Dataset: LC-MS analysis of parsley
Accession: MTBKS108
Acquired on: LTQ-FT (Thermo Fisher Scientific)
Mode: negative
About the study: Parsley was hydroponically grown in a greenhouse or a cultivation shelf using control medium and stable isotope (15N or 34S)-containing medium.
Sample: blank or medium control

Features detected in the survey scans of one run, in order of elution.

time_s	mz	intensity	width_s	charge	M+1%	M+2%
5790	614.1385	3.0e3	36	-	-	-
5798	690.9116	2.9e3	41	-	-	-
5798	552.7322	2.7e3	52	-	-	-
5801	271.2278	6.3e3	33	-	-	-
5809	614.1609	3.4e3	25	-	-	-
5812	403.2521	4.4e3	253	1	27	-
5818	690.9210	2.9e3	22	-	-	-
5818	357.2467	2.9e3	233	-	-	-
5823	421.2626	3.2e3	228	1	25	-
5829	647.4921	3.2e3	63	1	39	-
5829	633.5131	2.9e3	60	-	-	-
5831	614.1503	3.4e3	30	-	-	-
5834	299.2591	3.2e3	170	-	-	-
5837	614.1296	3.3e3	16	-	-	-
5837	690.8996	3.1e3	16	-	-	-
5840	679.5003	4.3e3	52	1	35	-
5840	454.2743	2.9e3	63	-	-	-
5842	271.2278	1.4e4	52	-	-	-
5848	552.7465	2.7e3	50	-	-	-
5859	690.9184	3.0e3	33	-	-	-
5870	614.1816	3.0e3	14	-	-	-
5875	614.1610	3.5e3	47	-	-	-
5878	690.9277	3.2e3	16	-	-	-
5886	614.1384	3.3e3	14	-	-	-
5897	690.9463	3.0e3	33	-	-	-
5900	454.2742	3.0e3	69	-	-	-
5903	614.1786	3.1e3	28	-	-	-
5914	614.1589	2.8e3	16	-	-	-
5925	738.5081	2.7e3	93	-	-	-
5928	737.5061	2.8e3	49	-	-	-
5936	614.1794	3.3e3	35	-	-	-
5938	454.2742	4.1e3	32	-	-	-
5946	480.9701	8.8e4	59	-	-	-
5946	552.7492	2.9e3	35	-	-	-
5952	544.9661	1.2e5	56	1	9	-
5952	690.9298	3.4e3	27	-	-	-
5954	481.9737	7.6e3	59	-	-	-
5957	454.2740	4.1e3	22	-	-	-
5979	454.2742	4.1e3	22	-	-	-
5981	444.2455	3.2e3	25	-	-	-
5981	614.1286	3.0e3	24	-	-	-
5981	690.8923	2.7e3	24	-	-	-
5984	614.1462	3.7e3	35	-	-	-
5995	454.2730	4.3e3	35	-	-	-
6001	1078.7690	3.7e4	11	1	74	45
6001	1088.7976	2.9e4	11	1	69	25
6001	804.5061	2.3e4	11	1	47	-
6001	794.4777	2.2e4	11	1	37	30
6001	854.4892	1.5e4	14	1	63	-
6001	570.1986	8.6e3	11	-	-	-
6001	836.4777	6.4e3	14	1	45	-
6001	602.1705	5.6e3	14	-	-	-
6001	620.1806	3.7e3	16	-	-	-
6001	826.4484	2.9e3	11	1	62	-
6001	868.4496	2.8e3	11	1	56	-
6001	634.1423	2.7e3	14	-	-	-
6006	552.7364	3.5e3	26	-	-	-
6008	251.0714	1.7e4	10	-	-	-
6008	894.6549	3.7e3	13	-	-	-
6011	1034.8457	2.7e3	66	1	77	-
6014	444.2452	8.9e3	15	-	-	-
6014	614.1789	5.1e3	8	-	-	-
6014	690.9497	4.9e3	13	-	-	-
6014	552.7623	3.9e3	10	-	-	-
6014	789.6536	3.6e3	20	-	-	-
6014	408.2687	3.1e3	83	-	-	-
6016	389.2731	3.5e3	156	-	-	-
6016	894.9449	3.4e3	84	-	-	-
6016	788.4409	2.9e3	56	-	-	-
6019	443.2598	3.7e3	15	-	-	-
6021	444.2450	1.2e4	20	-	-	-
6021	614.1516	6.0e3	28	-	-	-
6021	690.9228	5.7e3	13	-	-	-
6021	799.5343	5.0e3	38	1	39	-
6021	480.4942	2.8e3	321	-	-	-
6021	492.1270	2.8e3	69	-	-	-
6024	786.4453	1.6e4	81	1	45	9
6024	454.2743	1.5e4	25	-	-	-
6024	413.2311	5.9e3	160	-	-	-
6024	1033.8432	4.0e3	53	-	-	-
6024	440.2871	3.8e3	23	-	-	-
6024	430.2479	3.3e3	25	-	-	-
6026	443.2242	1.3e4	143	1	22	-
6026	431.2417	5.6e3	43	-	-	-
6026	446.2427	5.5e3	23	-	-	-
6026	456.2636	3.0e3	97	-	-	-
6026	403.2523	3.0e3	33	-	-	-
6026	738.5086	2.9e3	63	1	60	-
6026	490.1299	2.7e3	62	-	-	-
6029	524.9606	6.7e3	25	-	-	-
6029	614.1644	5.2e3	25	-	-	-
6029	690.9361	5.0e3	13	-	-	-
6029	741.4718	3.3e3	94	-	-	-
6031	352.2858	7.2e3	10	-	-	-
6031	944.9415	3.4e3	53	-	-	-
6034	494.9697	4.5e3	81	-	-	-
6036	784.4489	2.4e4	105	1	43	-
6036	429.2448	1.6e4	168	-	-	-
6036	445.2210	4.4e3	92	-	-	-
6036	435.2422	4.3e3	89	-	-	-
6036	271.2279	3.2e3	30	-	-	-
6036	1348.9415	2.7e3	100	-	-	-
6039	338.2702	7.6e3	15	-	-	-
6039	446.2427	6.9e3	41	-	-	-
6039	516.2221	6.6e3	148	-	-	-
6039	461.2346	4.4e3	112	-	-	-
6039	845.0857	3.6e3	262	-	-	-
6039	483.7242	3.5e3	425	-	-	-
6039	746.5426	3.5e3	13	-	-	-
6041	454.2743	1.6e4	18	1	13	-
6041	407.2836	1.3e4	199	1	26	-
6041	677.0269	5.1e3	327	-	-	-
6041	1122.3754	4.6e3	197	-	-	-
6041	440.2868	3.7e3	20	-	-	-
6044	379.2442	5.4e3	104	1	29	-
6044	467.2324	4.9e3	223	-	-	-
6044	482.1038	3.6e3	391	-	-	-
6044	844.9487	3.2e3	110	-	-	-
6047	444.2453	1.4e4	23	-	-	-
6047	481.1368	5.0e3	324	-	-	-
6049	691.3980	7.4e3	10	-	-	-
6049	701.4272	5.8e3	10	-	-	-
6049	285.2436	5.4e3	30	1	19	-
6049	789.6183	4.3e3	82	-	-	-
6049	430.2480	4.1e3	61	-	-	-
6049	518.8404	4.1e3	383	-	-	-
6049	693.5157	3.8e3	20	-	-	-
6049	552.7309	3.6e3	25	-	-	-
6052	521.2199	6.4e3	46	-	-	-
6052	516.9767	6.3e3	318	-	-	-
6052	425.2134	4.6e3	92	-	-	-
6052	438.2531	3.0e3	186	-	-	-
6052	403.2525	2.9e3	71	-	-	-
6054	411.2341	1.7e4	168	1	20	-
6054	457.2031	4.0e3	81	-	-	-
6054	1381.8032	3.7e3	102	-	-	-
6054	496.3500	3.3e3	53	-	-	-
6054	520.2166	3.3e3	63	-	-	-
6054	471.2647	3.2e3	64	-	-	-
6054	479.8534	3.1e3	427	-	-	-
6057	531.2486	9.8e3	122	-	-	-
6057	421.2629	7.4e3	127	-	-	-
6057	552.7365	4.1e3	20	-	-	-
6057	502.4857	3.0e3	30	-	-	-
6057	751.7783	2.7e3	318	-	-	-
6059	1120.6274	5.5e3	267	-	-	-
6059	1124.1287	5.3e3	267	-	-	-
6059	690.9435	5.2e3	13	-	-	-
6059	1127.6519	4.9e3	244	-	-	-
6059	552.7584	4.8e3	25	-	-	-
6059	440.2866	3.6e3	18	-	-	-
6062	454.2742	1.8e4	25	1	18	-
6062	378.3015	6.3e3	13	-	-	-
6062	548.1940	3.6e3	117	-	-	-
6062	1354.0191	3.5e3	195	-	-	-
6064	431.2418	4.9e3	23	-	-	-
6064	408.2687	3.9e3	36	-	-	-
6064	847.0752	3.7e3	321	-	-	-
6064	559.4543	2.7e3	313	-	-	-
6067	326.2702	4.3e3	15	-	-	-
6069	614.1649	5.5e3	13	-	-	-
6069	552.7438	4.5e3	62	-	-	-
6069	475.2139	4.4e3	104	-	-	-
6072	425.2401	5.7e3	69	-	-	-
6072	455.2766	2.8e3	49	-	-	-
6072	966.1319	2.7e3	310	-	-	-
6074	519.2147	6.0e3	425	-	-	-
6074	400.2551	2.8e3	46	-	-	-
6074	485.2531	2.7e3	82	-	-	-
6080	297.2436	8.1e3	59	-	-	-
6080	614.1740	4.4e3	23	-	-	-
6080	839.1726	3.3e3	313	-	-	-
6082	454.2745	2.0e4	28	-	-	-
6090	614.1530	4.7e3	28	-	-	-
6090	690.9194	4.4e3	41	-	-	-
6100	446.2425	7.6e3	38	-	-	-
6100	552.7345	3.7e3	31	-	-	-
6100	366.3016	3.2e3	20	-	-	-
6100	1105.4526	3.2e3	31	-	-	-
6103	471.2646	3.6e3	31	-	-	-
6103	299.2228	3.0e3	13	-	-	-
6105	352.2858	7.5e3	13	1	21	-
6105	440.2871	4.1e3	49	-	-	-
6105	760.5588	3.3e3	15	1	74	-
6108	454.2742	2.0e4	23	-	-	-
6108	701.5580	2.8e3	74	-	-	-
6110	408.2684	3.6e3	38	-	-	-
6115	455.2767	3.1e3	107	-	-	-
6115	430.2481	2.8e3	69	-	-	-
6115	361.2597	2.7e3	79	-	-	-
6118	253.2538	6.0e3	36	-	-	-
6118	719.5689	4.5e3	184	-	-	-
6118	552.7627	4.1e3	21	-	-	-
6118	1125.8867	3.7e3	105	-	-	-
6118	691.5187	3.5e3	28	1	39	-
6121	315.2542	4.0e4	33	1	17	-
6121	723.5272	2.8e4	33	1	41	10
6121	957.8367	1.1e4	33	1	73	27
6121	610.5715	4.0e3	313	-	-	-
6121	351.2308	3.5e3	36	-	-	-
